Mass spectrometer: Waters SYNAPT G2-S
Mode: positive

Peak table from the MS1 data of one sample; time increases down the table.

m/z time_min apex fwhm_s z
181.072 1.95 5.6e5 12 -
188.071 1.95 3.6e5 16 -
146.060 1.95 1.5e5 16 -
205.097 1.95 5.2e4 16 -
272.056 1.95 5.0e4 21 -
399.125 1.95 4.6e4 12 -
118.065 1.95 3.9e4 16 -
281.112 1.95 2.6e4 16 1
195.113 1.95 2.2e4 21 -
170.060 1.95 1.8e4 29 -
143.072 1.95 1.3e4 26 -
132.102 1.95 1.2e4 16 -
126.092 1.95 1.1e4 24 -
204.068 1.95 1.1e4 16 -
116.071 1.95 8.3e3 29 -
136.061 1.95 8.3e3 24 -
224.128 1.95 7.5e3 16 -
115.054 1.95 6.4e3 34 -
344.206 1.95 6.1e3 12 -
360.200 1.95 4.8e3 21 -
150.055 1.95 4.8e3 12 -
186.057 1.95 4.7e3 33 -
269.149 1.95 4.4e3 24 -
165.091 1.95 4.2e3 17 -
160.076 1.95 4.1e3 21 -
255.084 1.95 4.1e3 21 -
178.123 1.95 3.8e3 24 -
211.108 1.95 3.8e3 29 -
156.077 1.95 3.7e3 29 -
258.077 1.95 3.6e3 26 1
243.083 1.95 2.7e3 17 -
110.071 1.95 2.6e3 26 -
151.075 1.95 2.6e3 50 -
212.090 1.95 2.2e3 29 -
206.118 1.95 2.0e3 17 -
236.091 1.95 2.0e3 26 -
198.112 1.95 1.8e3 29 -
257.100 1.95 1.8e3 29 -
367.099 1.95 1.8e3 24 -
227.089 1.95 1.7e3 38 -
307.127 1.95 1.6e3 16 -
155.070 1.95 1.6e3 26 -
218.081 1.95 1.6e3 24 -
162.022 1.95 1.4e3 54 -
164.038 1.95 1.3e3 41 -
145.064 1.95 1.2e3 29 -
417.135 1.95 1.1e3 24 -
162.055 2.01 1.1e5 17 1
316.175 2.01 9.9e4 12 -
385.146 2.01 6.4e4 17 1
172.039 2.01 6.0e4 17 -
151.039 2.01 4.1e4 12 -
295.127 2.01 2.2e4 21 -
121.028 2.01 2.1e4 17 -
309.142 2.01 1.9e4 21 -
319.136 2.01 1.4e4 21 -
196.095 2.01 9.5e3 21 -
281.149 2.01 8.6e3 12 -
338.086 2.01 7.9e3 17 -
259.115 2.01 7.7e3 29 -
134.060 2.01 7.1e3 21 -
213.123 2.01 6.3e3 21 -
183.113 2.01 5.9e3 21 -
343.098 2.01 4.7e3 21 -
325.125 2.01 4.4e3 29 -
123.044 2.01 4.0e3 29 -
255.134 2.01 3.7e3 26 -
176.071 2.01 3.3e3 21 -
209.115 2.01 3.3e3 21 -
208.097 2.01 3.2e3 26 -
190.087 2.01 3.1e3 21 -
128.071 2.01 3.0e3 29 -
318.099 2.01 2.8e3 21 -
194.081 2.01 2.8e3 21 -
227.139 2.01 2.7e3 24 -
197.093 2.01 2.7e3 21 -
238.107 2.01 2.7e3 21 -
215.104 2.01 1.9e3 53 -
273.093 2.01 1.8e3 21 -
262.108 2.01 1.8e3 29 -
215.089 2.01 1.6e3 29 -
246.077 2.01 1.3e3 26 -
161.061 2.01 1.2e3 38 -
415.121 2.01 1.1e3 29 -
244.154 2.06 2.8e5 21 -
211.058 2.06 4.5e4 12 -
318.191 2.06 3.8e4 21 -
317.120 2.06 1.6e4 21 -
346.222 2.06 1.4e4 24 1
197.128 2.06 8.6e3 21 -
362.084 2.06 7.3e3 21 -
427.156 2.06 5.7e3 24 -
127.039 2.06 4.4e3 24 -
425.140 2.06 4.3e3 29 1
195.064 2.06 4.3e3 21 -
403.156 2.06 4.1e3 24 -
327.141 2.06 4.1e3 16 -
252.085 2.06 3.9e3 24 -
165.054 2.06 3.7e3 46 -
125.060 2.06 3.0e3 38 -
227.126 2.06 2.7e3 55 -
328.175 2.06 2.6e3 16 -
427.194 2.06 2.6e3 41 -
289.125 2.06 2.6e3 24 -
167.070 2.06 2.4e3 33 -
210.113 2.06 2.2e3 33 -
191.107 2.06 2.1e3 38 -
154.086 2.06 1.8e3 75 -
353.154 2.06 1.7e3 12 -
234.112 2.06 1.5e3 21 -
193.086 2.06 1.4e3 41 -
469.205 2.06 1.3e3 54 -
210.075 2.06 1.1e3 38 -
133.065 2.06 1.1e3 58 -
395.094 2.15 4.6e4 24 -
297.142 2.15 3.1e4 34 -
219.063 2.15 1.4e4 21 -
263.139 2.15 1.3e4 17 -
137.060 2.15 1.1e4 21 -
192.065 2.15 9.4e3 29 -
225.073 2.15 8.3e3 21 -
229.105 2.15 8.3e3 33 -
179.070 2.15 8.2e3 17 -
263.102 2.15 7.7e3 17 -
341.178 2.15 7.1e3 14 -
381.114 2.15 6.8e3 17 -
342.191 2.15 6.0e3 34 -
197.079 2.15 5.0e3 16 -
203.081 2.15 4.4e3 17 -
320.118 2.15 4.1e3 26 -
423.125 2.15 3.2e3 22 -
149.059 2.15 3.0e3 21 -
249.111 2.15 2.3e3 42 -
443.187 2.15 2.1e3 34 -
231.109 2.15 2.0e3 14 -
209.080 2.15 1.7e3 38 -
189.091 2.15 1.7e3 66 -
429.171 2.15 1.6e3 26 -
119.049 2.15 1.6e3 58 -
230.105 2.15 1.1e3 17 -
330.190 2.21 1.3e5 12 -
399.126 2.21 6.2e4 17 -
401.140 2.21 8.5e3 21 -
207.065 2.21 7.3e3 26 -
147.044 2.21 5.4e3 33 -
439.156 2.21 5.3e3 29 -
379.098 2.21 5.0e3 14 -
276.125 2.21 4.9e3 26 -
255.102 2.21 4.9e3 21 -
133.101 2.21 4.1e3 17 -
387.161 2.21 4.1e3 36 -
181.085 2.21 3.1e3 26 -
163.076 2.21 3.1e3 45 -
253.106 2.21 2.6e3 26 -
135.081 2.21 2.2e3 26 -
311.146 2.21 2.1e3 38 -
214.086 2.21 1.9e3 17 -
156.102 2.21 1.9e3 38 -
441.137 2.21 1.8e3 22 -
161.096 2.21 1.5e3 42 -
107.086 2.21 1.4e3 58 -
130.050 2.29 1.5e6 14 1
265.117 2.29 1.1e6 14 -
248.091 2.29 2.9e5 33 -
129.066 2.29 1.9e5 14 -
136.076 2.29 1.9e5 14 -
247.107 2.29 1.6e5 22 -
147.077 2.29 1.1e5 14 -
101.071 2.29 1.8e4 17 -
267.122 2.29 1.4e4 17 -
300.180 2.29 1.0e4 17 -
220.060 2.29 6.4e3 29 -
304.211 2.29 4.1e3 29 -
340.102 2.29 3.1e3 24 -
164.070 2.29 2.2e3 41 -
174.055 2.29 1.8e3 38 -
118.065 2.35 9.7e4 14 -
105.033 2.35 8.0e4 14 -
202.047 2.35 6.3e4 26 -
243.133 2.35 4.0e4 21 -
279.133 2.35 2.9e4 33 -
123.044 2.35 2.0e4 14 -
226.107 2.35 1.8e4 14 -
180.066 2.35 9.1e3 17 -
225.124 2.35 7.6e3 29 -
192.103 2.35 6.1e3 54 -
145.029 2.35 5.5e3 17 -
425.178 2.35 4.7e3 37 -
391.098 2.35 3.4e3 29 -
326.196 2.35 3.3e3 38 -
183.101 2.35 3.1e3 21 -
421.111 2.35 2.6e3 24 -
467.188 2.35 2.0e3 24 -
137.096 2.35 1.9e3 53 -
351.141 2.35 1.3e3 29 -
130.066 2.43 1.3e5 16 1
283.116 2.43 2.9e4 21 -
158.061 2.43 2.2e4 21 -
177.055 2.43 2.1e4 21 1
285.132 2.43 1.3e4 34 -
